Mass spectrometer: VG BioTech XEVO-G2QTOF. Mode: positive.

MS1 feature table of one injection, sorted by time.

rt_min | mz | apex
8.38 | 130.049 | 1.7e2
8.38 | 112.520 | 1.7e2
8.38 | 148.061 | 1.2e2
8.39 | 94.046 | 1.4e2
8.39 | 140.996 | 1.3e2
8.39 | 111.523 | 3.0e2
8.39 | 227.198 | 1.7e2
8.39 | 114.017 | 1.5e2
8.39 | 223.991 | 1.4e2
8.40 | 90.499 | 1.4e2
8.40 | 141.983 | 1.4e2
8.40 | 190.958 | 1.3e2
8.40 | 165.985 | 1.8e2
8.40 | 353.269 | 1.4e2
8.40 | 99.512 | 1.1e2
8.42 | 147.930 | 1.2e2
8.42 | 293.208 | 1.2e2
8.42 | 195.174 | 1.1e2
8.42 | 213.188 | 1.2e2
8.42 | 163.038 | 1.2e2
8.42 | 223.987 | 2.0e2
8.42 | 281.251 | 2.0e2
8.43 | 335.260 | 2.0e2
8.43 | 297.241 | 3.0e2
8.43 | 156.993 | 1.4e2
8.44 | 101.069 | 1.2e2
8.44 | 297.246 | 2.2e2
8.44 | 139.992 | 1.3e2
8.44 | 158.984 | 1.2e2
8.44 | 130.053 | 1.1e2
8.44 | 279.228 | 2.8e2
8.44 | 91.505 | 2.1e2
8.44 | 169.978 | 1.7e2
8.45 | 131.532 | 1.7e2
8.47 | 112.518 | 3.2e2
8.47 | 279.234 | 2.6e2
8.47 | 109.523 | 1.2e2
8.47 | 165.982 | 1.2e2
8.48 | 476.283 | 1.3e2
8.48 | 113.017 | 2.5e2
8.48 | 182.962 | 1.6e2
8.48 | 149.934 | 1.3e2
8.48 | 199.170 | 1.2e2
8.48 | 147.931 | 1.8e2
8.48 | 279.223 | 1.6e2
8.48 | 182.984 | 1.4e2
8.49 | 281.246 | 2.7e2
8.49 | 102.034 | 1.5e2
8.49 | 140.996 | 1.1e2
8.50 | 90.509 | 2.2e2
8.50 | 213.184 | 1.3e2
8.50 | 213.159 | 1.7e2
8.50 | 91.502 | 1.7e2
8.50 | 171.146 | 1.6e2
8.51 | 163.040 | 1.3e2
8.51 | 335.200 | 1.7e2
8.52 | 199.172 | 2.5e2
8.52 | 213.149 | 2.2e2
8.52 | 165.981 | 1.1e2
8.52 | 181.123 | 2.3e2
8.52 | 335.261 | 1.4e2
8.53 | 139.988 | 3.1e2
8.53 | 251.203 | 1.4e2
8.53 | 519.322 | 1.4e2
8.53 | 190.954 | 1.3e2
8.54 | 281.248 | 2.4e2
8.54 | 186.985 | 1.9e2
8.54 | 342.306 | 1.8e2
8.54 | 163.038 | 1.7e2
8.54 | 148.064 | 1.2e2
8.54 | 284.908 | 1.6e2
8.54 | 564.418 | 1.3e2
8.54 | 227.200 | 1.5e2
8.54 | 335.207 | 1.2e2
8.55 | 113.015 | 2.6e2
8.55 | 295.231 | 1.8e2
8.55 | 186.978 | 1.7e2
8.55 | 182.982 | 1.6e2
8.55 | 354.288 | 1.2e2
8.55 | 564.396 | 1.4e2
8.56 | 112.520 | 2.4e2
8.56 | 518.311 | 1.8e2
8.56 | 335.194 | 1.7e2
8.56 | 337.219 | 1.1e2
8.56 | 156.991 | 2.1e2
8.56 | 148.058 | 1.2e2
8.57 | 89.506 | 1.3e2
8.57 | 91.503 | 2.0e2
8.57 | 190.960 | 1.3e2
8.57 | 335.265 | 1.9e2
8.57 | 297.242 | 1.8e2
8.58 | 142.123 | 1.6e2
8.58 | 149.932 | 1.2e2
8.58 | 178.993 | 1.1e2
8.59 | 91.503 | 1.7e2
8.59 | 142.990 | 1.2e2
8.59 | 355.101 | 1.1e2
8.60 | 110.018 | 2.2e2
8.60 | 297.250 | 2.1e2
8.60 | 213.186 | 1.8e2
8.60 | 131.531 | 1.4e2
8.60 | 564.405 | 1.3e2
8.60 | 156.994 | 1.2e2
8.60 | 295.223 | 1.3e2
8.61 | 113.019 | 2.4e2
8.61 | 109.523 | 1.3e2
8.61 | 94.047 | 1.2e2
8.61 | 297.245 | 1.1e2
8.62 | 335.195 | 1.4e2
8.62 | 91.506 | 1.2e2
8.62 | 89.506 | 1.5e2
8.62 | 188.956 | 1.1e2
8.65 | 293.212 | 1.3e2
8.65 | 281.255 | 2.0e2
8.65 | 149.929 | 1.2e2
8.66 | 140.993 | 1.7e2
8.66 | 147.927 | 1.3e2
8.66 | 182.962 | 1.4e2
8.66 | 223.989 | 1.8e2
8.67 | 279.231 | 2.3e2
8.67 | 223.993 | 2.0e2
8.67 | 335.204 | 1.5e2
8.67 | 131.534 | 1.3e2
8.67 | 139.987 | 3.2e2
8.67 | 141.984 | 1.6e2
8.67 | 153.127 | 1.2e2
8.67 | 251.202 | 1.1e2
8.68 | 182.986 | 1.3e2
8.68 | 169.976 | 1.3e2
8.68 | 186.981 | 3.0e2
8.68 | 190.958 | 1.3e2
8.69 | 195.992 | 2.1e2
8.69 | 91.507 | 2.1e2
8.69 | 163.038 | 1.5e2
8.69 | 94.044 | 1.3e2
8.70 | 158.959 | 2.6e2
8.71 | 253.220 | 1.1e2
8.71 | 279.237 | 1.7e2
8.71 | 141.984 | 1.5e2
8.72 | 329.255 | 1.1e2
8.72 | 186.956 | 1.6e2
8.72 | 167.997 | 1.2e2
8.72 | 335.205 | 1.1e2
8.73 | 279.234 | 3.4e2
8.73 | 381.082 | 1.2e2
8.73 | 110.017 | 2.5e2
8.73 | 156.991 | 1.7e2
8.74 | 112.519 | 2.7e2
8.74 | 91.504 | 2.4e2
8.74 | 182.961 | 1.5e2
8.74 | 169.977 | 1.2e2
8.74 | 147.932 | 1.7e2
8.74 | 281.248 | 1.6e2
8.74 | 154.991 | 1.3e2
8.75 | 111.519 | 3.3e2
8.75 | 113.017 | 3.2e2
8.75 | 190.955 | 1.5e2
8.75 | 151.035 | 1.1e2
8.76 | 142.122 | 2.3e2
8.76 | 223.992 | 1.4e2
8.77 | 141.980 | 1.6e2
8.77 | 140.992 | 1.2e2
8.77 | 156.989 | 1.7e2
8.77 | 147.927 | 1.4e2
8.78 | 297.247 | 1.9e2
8.78 | 156.994 | 1.6e2
8.78 | 342.301 | 1.2e2
8.79 | 91.507 | 1.2e2
8.79 | 335.255 | 1.2e2
8.79 | 190.957 | 1.4e2
8.82 | 91.503 | 2.4e2
8.82 | 102.034 | 1.7e2
8.82 | 94.043 | 1.5e2
8.82 | 141.981 | 1.5e2
8.82 | 109.520 | 1.4e2
8.82 | 89.505 | 1.1e2
8.83 | 165.983 | 1.4e2
8.83 | 156.987 | 1.2e2
8.83 | 163.037 | 1.1e2
8.83 | 227.201 | 1.6e2
8.84 | 158.985 | 1.1e2
8.84 | 188.956 | 1.8e2
8.84 | 156.991 | 1.6e2
8.84 | 101.072 | 1.5e2
8.85 | 154.987 | 1.2e2
8.85 | 109.522 | 2.1e2
8.85 | 131.533 | 1.7e2
8.85 | 335.196 | 1.5e2
8.86 | 147.932 | 1.6e2
8.86 | 153.127 | 1.1e2
8.86 | 223.992 | 2.2e2
8.86 | 281.250 | 1.8e2
8.87 | 297.241 | 2.1e2
8.87 | 148.059 | 1.9e2
8.87 | 199.167 | 1.3e2
8.87 | 188.955 | 1.2e2
8.87 | 284.911 | 1.1e2
8.88 | 195.996 | 1.8e2
8.88 | 295.228 | 1.7e2
8.88 | 142.122 | 1.6e2
